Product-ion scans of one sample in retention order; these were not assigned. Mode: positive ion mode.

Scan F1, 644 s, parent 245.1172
{"peakList": [[131.050,0.099],[171.048,0.058],[187.040,0.052],[189.056,0.164],[190.063,0.230],[201.072,0.058],[209.936,0.057],[221.147,0.079],[227.809,0.054],[245.116,1.000]]}

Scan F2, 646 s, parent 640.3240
{"peakList": [[121.027,0.198],[150.055,0.181],[166.051,1.000],[175.039,0.116],[187.038,0.087],[203.070,0.495],[328.194,0.109],[396.254,0.603],[397.259,0.156],[640.325,0.950]]}

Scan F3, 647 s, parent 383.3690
{"peakList": [[138.060,0.092],[147.119,0.108],[149.132,0.182],[158.204,0.124],[179.178,0.102],[313.139,0.245],[317.330,0.096],[357.220,0.099],[381.205,0.121],[383.374,1.000]]}

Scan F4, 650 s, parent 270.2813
{"peakList": [[84.079,0.091],[97.102,0.099],[110.109,0.071],[121.097,0.091],[131.045,0.091],[183.087,0.083],[223.149,0.111],[227.130,0.075],[252.187,0.123],[270.279,1.000]]}

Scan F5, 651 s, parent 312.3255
{"peakList": [[106.038,0.047],[149.062,0.043],[174.018,0.032],[222.950,0.054],[251.067,0.053],[257.079,0.050],[258.084,0.029],[270.272,0.112],[277.029,0.043],[312.325,1.000]]}

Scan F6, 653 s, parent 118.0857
{"peakList": [[96.515,0.077],[115.527,0.133],[118.085,1.000]]}

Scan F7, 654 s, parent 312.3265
{"peakList": [[185.885,0.074],[206.111,0.126],[208.032,0.137],[268.300,0.105],[283.132,0.081],[288.860,0.077],[291.910,0.130],[295.191,0.098],[306.929,0.095],[312.324,1.000]]}

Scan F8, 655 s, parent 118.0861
{"peakList": [[76.934,0.162],[106.017,0.106],[112.940,0.094],[118.086,1.000]]}

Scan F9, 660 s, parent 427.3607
{"peakList": [[81.068,0.159],[95.084,0.138],[135.111,0.151],[196.129,0.138],[366.979,0.155],[379.065,0.146],[409.342,0.155],[411.354,0.142],[415.735,0.142],[427.357,1.000]]}

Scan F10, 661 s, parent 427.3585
{"peakList": [[105.064,0.125],[119.087,0.133],[121.100,0.181],[163.117,0.169],[201.163,0.157],[261.142,0.129],[308.744,0.125],[379.218,0.125],[425.363,0.161],[427.355,1.000]]}

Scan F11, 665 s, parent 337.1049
{"peakList": [[80.952,0.071],[131.047,0.057],[191.156,0.064],[282.847,0.053],[285.231,0.071],[303.179,0.060],[311.896,0.066],[333.839,0.060],[335.175,0.053],[337.106,1.000]]}

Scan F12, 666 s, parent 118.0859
{"peakList": [[94.941,0.055],[95.083,0.077],[95.941,0.055],[97.018,0.110],[118.086,1.000]]}

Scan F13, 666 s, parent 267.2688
{"peakList": [[95.082,0.611],[97.101,0.583],[109.102,0.611],[194.135,0.806],[196.019,0.555],[212.143,0.750],[222.928,0.639],[231.936,0.583],[238.913,0.667],[261.924,1.000]]}

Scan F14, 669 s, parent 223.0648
{"peakList": [[141.026,0.549],[152.029,0.569],[152.065,0.686],[155.972,0.569],[182.962,0.666],[191.841,0.549],[200.062,1.000],[205.197,0.549],[211.129,0.686],[218.042,0.588]]}

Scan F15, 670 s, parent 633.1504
{"peakList": [[223.063,0.037],[225.061,0.018],[299.066,0.019],[357.068,0.037],[371.100,0.043],[372.105,0.039],[373.100,0.061],[374.099,0.019],[447.114,0.017],[633.149,1.000]]}

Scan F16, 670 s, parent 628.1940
{"peakList": [[223.064,0.572],[224.066,0.212],[225.043,0.435],[285.010,0.353],[299.062,0.364],[355.071,0.613],[356.068,0.234],[359.035,0.239],[371.101,1.000],[372.101,0.228]]}

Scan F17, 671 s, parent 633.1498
{"peakList": [[150.054,0.021],[299.078,0.022],[301.058,0.023],[357.066,0.050],[371.105,0.032],[372.097,0.039],[373.099,0.097],[447.126,0.035],[589.276,0.022],[633.150,1.000]]}

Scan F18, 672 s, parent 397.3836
{"peakList": [[79.054,0.140],[111.118,0.136],[127.053,0.136],[135.119,0.140],[161.136,0.311],[176.972,0.166],[278.020,0.213],[287.276,0.145],[313.802,0.132],[397.389,1.000]]}

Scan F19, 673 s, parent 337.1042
{"peakList": [[117.957,0.105],[135.116,0.120],[177.166,0.143],[270.893,0.150],[284.855,0.120],[297.067,0.117],[319.655,0.109],[335.220,0.158],[335.259,0.797],[337.103,1.000]]}

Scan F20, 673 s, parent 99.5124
{"peakList": [[88.004,0.301],[88.946,0.219],[97.009,1.000]]}

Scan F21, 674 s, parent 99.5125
{"peakList": [[88.022,0.400],[88.506,0.300],[97.012,1.000],[99.515,0.367]]}

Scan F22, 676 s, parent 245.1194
{"peakList": [[131.052,0.160],[160.053,0.103],[171.081,0.097],[175.036,0.061],[187.040,0.121],[188.046,0.103],[189.056,0.432],[219.134,0.063],[221.144,0.077],[245.118,1.000]]}

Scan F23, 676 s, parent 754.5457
{"peakList": [[184.074,0.033],[267.097,0.008],[482.328,0.008],[500.320,0.022],[575.468,0.011],[593.495,0.010],[670.529,0.011],[751.549,0.026],[752.543,0.011],[754.546,1.000]]}

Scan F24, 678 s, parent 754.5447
{"peakList": [[124.998,0.040],[184.074,0.154],[195.137,0.028],[207.020,0.024],[406.283,0.025],[500.318,0.039],[573.481,0.025],[751.508,0.040],[752.535,0.033],[754.545,1.000]]}

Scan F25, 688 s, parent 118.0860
{"peakList": [[94.943,0.051],[104.017,0.082],[111.957,0.044],[118.086,1.000]]}

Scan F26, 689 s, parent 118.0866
{"peakList": [[94.942,0.047],[118.086,1.000]]}

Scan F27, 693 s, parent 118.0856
{"peakList": [[76.932,0.156],[94.943,0.032],[102.942,0.031],[102.957,0.034],[111.956,0.021],[115.963,0.018],[118.085,1.000]]}

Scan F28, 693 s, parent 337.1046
{"peakList": [[110.970,0.090],[167.144,0.090],[197.013,0.093],[252.860,0.062],[269.249,0.090],[280.844,0.059],[306.868,0.059],[314.052,0.062],[321.313,0.070],[337.104,1.000]]}

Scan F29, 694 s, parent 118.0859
{"peakList": [[76.932,0.051],[94.945,0.048],[118.086,1.000]]}

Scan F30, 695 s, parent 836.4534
{"peakList": [[166.049,0.326],[173.096,0.480],[269.118,0.661],[328.195,0.246],[396.254,1.000],[397.257,0.250],[441.210,0.404],[573.498,0.159],[575.506,0.140],[836.446,0.225]]}

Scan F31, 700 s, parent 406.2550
{"peakList": [[85.033,0.193],[127.036,0.187],[145.049,0.215],[236.013,0.196],[385.743,1.000],[386.241,0.701],[386.746,0.379],[394.747,0.836],[395.248,0.447],[395.744,0.296]]}

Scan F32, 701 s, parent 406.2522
{"peakList": [[97.029,0.182],[127.038,0.162],[385.741,1.000],[386.241,0.617],[386.745,0.446],[387.239,0.264],[394.226,0.149],[394.743,0.772],[395.248,0.380],[395.745,0.149]]}

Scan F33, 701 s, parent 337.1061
{"peakList": [[119.082,0.082],[220.176,0.074],[221.197,0.071],[242.141,0.089],[260.090,0.071],[261.217,0.096],[269.161,0.078],[273.878,0.085],[335.258,0.103],[337.104,1.000]]}

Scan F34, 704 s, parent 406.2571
{"peakList": [[384.237,0.221],[385.741,0.830],[386.241,0.137],[386.736,0.310],[387.745,0.146],[394.742,1.000],[395.250,0.334],[395.742,0.305],[396.198,0.156],[396.243,0.485]]}

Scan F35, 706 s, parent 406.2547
{"peakList": [[83.087,0.263],[85.032,0.207],[145.052,0.259],[221.070,0.180],[385.745,0.756],[386.243,0.361],[386.725,0.192],[394.745,1.000],[395.250,0.241],[395.741,0.414]]}

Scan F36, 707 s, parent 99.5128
{"peakList": [[88.003,0.600],[97.010,1.000],[98.010,0.295]]}

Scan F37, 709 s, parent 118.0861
{"peakList": [[75.056,0.029],[76.934,0.031],[98.961,0.040],[118.086,1.000]]}

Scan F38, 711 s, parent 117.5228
{"peakList": [[100.113,1.000],[104.941,1.000]]}

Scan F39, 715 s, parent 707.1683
{"peakList": [[225.054,0.035],[297.086,0.024],[299.060,0.038],[357.064,0.045],[371.102,0.049],[372.101,0.046],[373.099,0.040],[431.080,0.022],[448.130,0.024],[707.169,1.000]]}

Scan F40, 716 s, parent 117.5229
{"peakList": [[76.935,0.261],[94.918,0.246],[94.941,1.000]]}

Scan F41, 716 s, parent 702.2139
{"peakList": [[223.065,0.449],[225.045,0.534],[262.253,0.344],[299.063,0.526],[355.070,0.712],[359.032,0.517],[371.099,1.000],[372.104,0.443],[445.117,0.620],[573.491,0.829]]}

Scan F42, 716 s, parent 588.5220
{"peakList": [[125.094,0.125],[127.039,0.125],[252.268,0.129],[265.257,0.258],[282.278,0.340],[300.295,0.203],[552.498,0.172],[570.508,0.371],[571.529,0.227],[588.520,1.000]]}

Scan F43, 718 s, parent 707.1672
{"peakList": [[119.089,0.105],[160.117,0.105],[227.183,0.138],[232.162,0.109],[276.262,0.162],[501.316,0.186],[544.506,0.125],[578.522,0.190],[705.470,0.174],[707.166,1.000]]}

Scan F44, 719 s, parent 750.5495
{"peakList": [[149.001,0.073],[184.073,0.053],[313.267,0.035],[575.472,0.037],[575.513,0.060],[619.500,0.030],[621.458,0.031],[747.493,0.163],[748.505,0.069],[750.549,1.000]]}

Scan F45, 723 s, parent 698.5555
{"peakList": [[262.255,1.000],[263.257,0.161],[280.264,0.199],[500.485,0.095],[518.492,0.497],[519.492,0.189],[573.490,0.277],[574.493,0.133],[680.548,0.673],[681.557,0.197]]}

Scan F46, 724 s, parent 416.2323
{"peakList": [[109.104,0.150],[121.100,0.140],[149.132,0.153],[189.010,0.163],[261.222,0.309],[286.125,1.000],[287.123,0.349],[335.149,0.292],[353.146,0.143],[410.187,0.243]]}

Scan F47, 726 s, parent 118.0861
{"peakList": [[76.932,0.092],[94.943,0.067],[104.938,0.052],[118.086,1.000]]}

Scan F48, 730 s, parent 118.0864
{"peakList": [[116.971,0.193],[117.064,0.102],[117.921,0.043],[117.960,0.132],[117.979,0.143],[118.058,0.057],[118.086,1.000]]}

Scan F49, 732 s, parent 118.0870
{"peakList": [[116.973,0.139],[117.067,0.109],[117.893,0.023],[117.962,0.120],[118.053,0.045],[118.087,1.000],[118.121,0.059]]}

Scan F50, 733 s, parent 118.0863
{"peakList": [[115.967,0.106],[118.087,1.000]]}

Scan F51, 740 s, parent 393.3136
{"peakList": [[107.086,0.068],[173.097,0.044],[184.886,0.047],[223.153,0.055],[225.159,0.041],[239.147,0.048],[268.185,0.154],[269.193,0.043],[270.193,0.083],[393.316,1.000]]}

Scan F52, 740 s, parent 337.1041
{"peakList": [[190.132,0.062],[205.196,0.062],[263.833,0.062],[279.286,0.060],[289.870,0.078],[299.088,0.065],[310.850,0.065],[311.967,0.062],[313.886,0.088],[337.106,1.000]]}

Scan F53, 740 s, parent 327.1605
{"peakList": [[162.908,0.143],[225.086,0.143],[233.901,0.241],[261.897,0.604],[263.893,0.291],[279.910,0.332],[284.916,0.185],[285.115,0.193],[297.107,0.234],[327.157,1.000]]}

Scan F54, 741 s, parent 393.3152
{"peakList": [[82.947,0.085],[90.981,0.098],[211.161,0.103],[268.182,0.190],[269.186,0.167],[330.034,0.114],[371.202,0.087],[379.319,0.130],[390.065,0.116],[393.316,1.000]]}

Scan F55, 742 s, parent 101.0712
{"peakList": [[98.007,0.254],[101.071,1.000]]}

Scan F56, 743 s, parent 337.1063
{"peakList": [[97.102,0.132],[175.160,0.104],[252.027,0.094],[252.839,0.094],[269.073,0.141],[290.967,0.170],[321.315,0.104],[330.880,0.123],[335.254,0.099],[337.106,1.000]]}

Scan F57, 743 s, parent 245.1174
{"peakList": [[160.047,0.098],[173.067,0.079],[187.039,0.106],[189.056,0.331],[190.064,0.127],[219.869,0.074],[229.085,0.168],[235.903,0.098],[243.100,0.094],[245.119,1.000]]}

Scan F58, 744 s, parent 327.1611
{"peakList": [[90.979,0.185],[239.067,0.227],[246.877,0.149],[251.909,0.140],[261.896,0.218],[263.892,0.270],[279.905,0.695],[284.912,0.282],[285.107,0.188],[327.163,1.000]]}

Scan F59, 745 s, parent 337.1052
{"peakList": [[133.099,0.089],[205.158,0.165],[272.880,0.081],[274.836,0.127],[297.271,0.097],[311.898,0.093],[335.226,0.102],[335.254,0.169],[335.284,0.081],[337.106,1.000]]}

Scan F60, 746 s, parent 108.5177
{"peakList": [[98.012,1.000],[107.012,0.521]]}

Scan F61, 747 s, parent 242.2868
{"peakList": [[85.100,0.273],[146.070,0.239],[182.894,0.325],[187.046,0.273],[189.023,0.248],[189.052,0.906],[213.059,0.222],[218.041,0.231],[220.024,0.453],[242.287,1.000]]}

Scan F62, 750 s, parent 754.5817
{"peakList": [[276.269,0.746],[277.269,0.193],[280.264,0.171],[538.500,0.179],[556.509,0.284],[557.510,0.185],[574.520,0.477],[575.527,0.236],[736.575,1.000],[737.579,0.439]]}

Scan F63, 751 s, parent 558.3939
{"peakList": [[121.028,0.319],[122.029,0.065],[135.116,0.066],[150.054,0.177],[163.148,0.056],[166.050,0.782],[328.182,0.075],[396.254,1.000],[397.256,0.420],[558.396,0.328]]}

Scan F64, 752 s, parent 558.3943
{"peakList": [[107.086,0.051],[121.028,0.187],[150.054,0.128],[166.051,0.440],[167.056,0.056],[234.116,0.054],[328.193,0.109],[396.254,1.000],[397.259,0.253],[558.395,0.330]]}

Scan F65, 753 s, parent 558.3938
{"peakList": [[121.028,0.338],[150.054,0.142],[161.135,0.121],[166.052,0.735],[167.052,0.080],[234.114,0.079],[328.193,0.236],[396.253,1.000],[397.259,0.343],[558.395,0.493]]}

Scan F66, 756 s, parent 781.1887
{"peakList": [[225.046,0.090],[285.008,0.078],[299.068,0.106],[355.072,0.101],[356.072,0.133],[357.070,0.076],[371.104,0.097],[373.096,0.080],[447.117,0.083],[781.188,1.000]]}

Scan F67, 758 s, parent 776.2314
{"peakList": [[223.067,0.508],[297.081,0.415],[299.057,0.708],[355.069,0.692],[359.036,0.631],[371.110,1.000],[372.102,0.446],[373.086,0.531],[445.109,0.438],[772.586,0.423]]}

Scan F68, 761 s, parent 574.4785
{"peakList": [[79.054,0.042],[182.050,0.038],[243.170,0.051],[264.269,0.065],[282.275,0.059],[320.275,0.037],[345.236,0.064],[554.514,0.096],[572.529,0.277],[574.481,1.000]]}

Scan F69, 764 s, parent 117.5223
{"peakList": [[88.075,0.880],[94.943,0.960],[103.959,1.000],[104.937,0.800]]}

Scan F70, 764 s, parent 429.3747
{"peakList": [[95.087,0.163],[121.102,0.236],[163.111,0.299],[165.091,1.000],[177.093,0.156],[205.122,0.264],[256.921,0.135],[289.229,0.156],[384.196,0.118],[401.344,0.135]]}

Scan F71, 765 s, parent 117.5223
{"peakList": [[76.929,0.762],[98.955,1.000]]}

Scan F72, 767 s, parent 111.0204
{"peakList": [[78.997,0.101],[79.093,0.058],[88.005,0.151],[97.010,0.967],[98.007,0.394],[100.017,0.070],[101.010,0.081],[106.015,1.000],[109.019,0.274],[111.021,0.161]]}

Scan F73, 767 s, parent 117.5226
{"peakList": [[115.964,1.000]]}

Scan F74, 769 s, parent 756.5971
{"peakList": [[135.116,0.216],[276.267,1.000],[277.271,0.235],[294.280,0.180],[576.540,0.477],[577.537,0.206],[735.562,0.212],[738.589,0.964],[739.589,0.346],[753.565,0.261]]}

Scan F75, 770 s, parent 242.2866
{"peakList": [[90.981,0.418],[116.972,0.418],[168.058,0.478],[174.105,0.418],[184.885,0.507],[190.058,1.000],[201.055,0.896],[218.038,0.478],[233.906,0.478],[238.878,0.791]]}

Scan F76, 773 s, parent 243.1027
{"peakList": [[107.967,0.199],[131.050,0.262],[155.061,0.169],[175.044,0.195],[187.042,0.161],[188.070,0.124],[189.060,0.255],[200.049,0.172],[229.085,0.142],[243.105,1.000]]}

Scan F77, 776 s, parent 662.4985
{"peakList": [[80.950,0.020],[119.034,0.022],[136.062,1.000],[136.113,0.021],[137.063,0.026],[337.102,0.025],[499.033,0.021],[659.430,0.024],[659.495,0.027],[662.499,0.399]]}

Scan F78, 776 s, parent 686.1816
{"peakList": [[223.063,0.695],[225.044,0.637],[285.008,0.248],[299.063,1.000],[300.063,0.242],[355.069,0.728],[359.032,0.285],[371.102,0.544],[429.092,0.242],[686.180,0.726]]}

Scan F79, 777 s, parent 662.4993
{"peakList": [[119.036,0.055],[119.087,0.022],[136.062,1.000],[137.066,0.067],[362.757,0.021],[662.499,0.458]]}

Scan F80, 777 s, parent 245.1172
{"peakList": [[131.051,0.067],[136.140,0.074],[143.959,0.081],[177.058,0.074],[189.056,0.284],[190.057,0.167],[201.108,0.088],[233.901,0.114],[235.898,0.072],[245.120,1.000]]}

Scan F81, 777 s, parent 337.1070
{"peakList": [[162.908,0.093],[167.926,0.165],[189.056,0.101],[190.905,0.077],[198.859,0.093],[231.899,0.073],[252.832,0.093],[268.843,0.101],[308.904,0.093],[337.107,1.000]]}

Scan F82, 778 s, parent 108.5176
{"peakList": [[99.509,1.000]]}

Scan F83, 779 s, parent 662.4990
{"peakList": [[136.062,1.000],[137.065,0.056],[203.180,0.020],[327.983,0.022],[337.104,0.036],[496.307,0.024],[659.497,0.021],[660.472,0.020],[662.502,0.430]]}

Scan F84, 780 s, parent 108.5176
{"peakList": [[108.080,0.279],[108.517,1.000]]}

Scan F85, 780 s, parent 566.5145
{"peakList": [[264.271,0.146],[272.262,0.161],[276.271,0.979],[277.271,0.186],[282.285,0.155],[310.311,0.231],[530.489,0.098],[531.503,0.087],[548.503,1.000],[549.512,0.345]]}

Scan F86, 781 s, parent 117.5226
{"peakList": [[76.931,1.000],[94.939,0.703]]}

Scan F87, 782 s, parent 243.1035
{"peakList": [[132.051,0.140],[160.048,0.125],[175.036,0.155],[183.079,0.125],[187.040,0.115],[189.054,0.290],[199.039,0.140],[227.070,0.120],[227.131,0.150],[243.101,1.000]]}

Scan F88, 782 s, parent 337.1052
{"peakList": [[97.101,0.088],[136.123,0.088],[149.131,0.091],[184.892,0.110],[209.153,0.076],[266.063,0.079],[321.311,0.101],[335.190,0.104],[335.267,0.189],[337.106,1.000]]}

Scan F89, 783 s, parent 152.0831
{"peakList": [[95.059,0.971],[108.075,0.441],[133.931,0.530],[135.068,0.559],[148.961,1.000]]}

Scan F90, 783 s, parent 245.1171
{"peakList": [[124.087,0.109],[131.051,0.083],[186.071,0.067],[188.995,0.090],[189.060,0.086],[190.057,0.095],[201.057,0.104],[211.080,0.067],[226.220,0.076],[245.119,1.000]]}

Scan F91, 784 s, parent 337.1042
{"peakList": [[125.132,0.065],[159.972,0.062],[172.968,0.065],[185.940,0.057],[229.148,0.062],[235.121,0.065],[331.885,0.079],[335.184,0.071],[335.263,0.139],[337.105,1.000]]}

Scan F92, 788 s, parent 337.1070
{"peakList": [[93.068,0.087],[98.956,0.075],[162.910,0.079],[232.883,0.075],[250.093,0.114],[262.213,0.114],[314.883,0.079],[335.102,0.098],[335.214,0.075],[337.105,1.000]]}

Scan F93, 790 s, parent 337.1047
{"peakList": [[80.950,0.146],[131.087,0.117],[144.073,0.081],[179.011,0.077],[182.897,0.095],[231.065,0.103],[266.135,0.092],[268.961,0.092],[335.075,0.117],[337.108,1.000]]}

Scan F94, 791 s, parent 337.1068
{"peakList": [[80.951,0.057],[110.069,0.069],[184.889,0.092],[251.239,0.060],[256.913,0.072],[263.156,0.052],[298.221,0.072],[311.228,0.066],[331.894,0.083],[337.106,1.000]]}

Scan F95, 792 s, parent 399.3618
{"peakList": [[97.064,0.120],[109.062,0.094],[133.106,0.043],[173.132,0.039],[190.901,0.102],[201.065,0.043],[227.179,0.046],[283.224,0.039],[372.159,0.049],[399.361,1.000]]}

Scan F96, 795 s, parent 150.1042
{"peakList": [[82.944,0.221],[88.073,0.066],[107.967,0.149],[121.034,0.144],[123.093,0.188],[132.105,0.072],[133.081,0.166],[134.067,0.293],[150.108,1.000]]}

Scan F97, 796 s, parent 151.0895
{"peakList": [[83.060,0.202],[110.081,0.152],[121.063,0.171],[124.064,0.120],[124.089,0.411],[125.873,0.082],[136.104,0.139],[151.089,1.000]]}

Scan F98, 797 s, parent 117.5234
{"peakList": [[76.933,0.719],[97.938,0.875],[99.063,0.750],[107.021,1.000]]}

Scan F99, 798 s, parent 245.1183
{"peakList": [[124.088,0.133],[143.085,0.133],[159.040,0.102],[189.076,0.092],[189.116,0.086],[203.002,0.108],[203.999,0.121],[229.902,0.111],[243.283,0.086],[245.119,1.000]]}

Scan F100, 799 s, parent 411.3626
{"peakList": [[83.087,0.151],[135.114,0.053],[143.171,0.049],[146.100,0.051],[159.113,0.053],[330.888,0.066],[368.954,0.072],[380.843,0.049],[388.037,0.049],[411.360,1.000]]}

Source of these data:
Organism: Citrus sinensis
MS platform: maXis 4G
Preparation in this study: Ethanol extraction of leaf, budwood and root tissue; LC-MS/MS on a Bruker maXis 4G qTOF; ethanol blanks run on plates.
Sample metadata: setting: orchard grove; health: Survivor; extract: ethanol; strain: Parson Brown scion; genotype: rootstock Sour Orange; material: Roots; disease rating: 2
Title: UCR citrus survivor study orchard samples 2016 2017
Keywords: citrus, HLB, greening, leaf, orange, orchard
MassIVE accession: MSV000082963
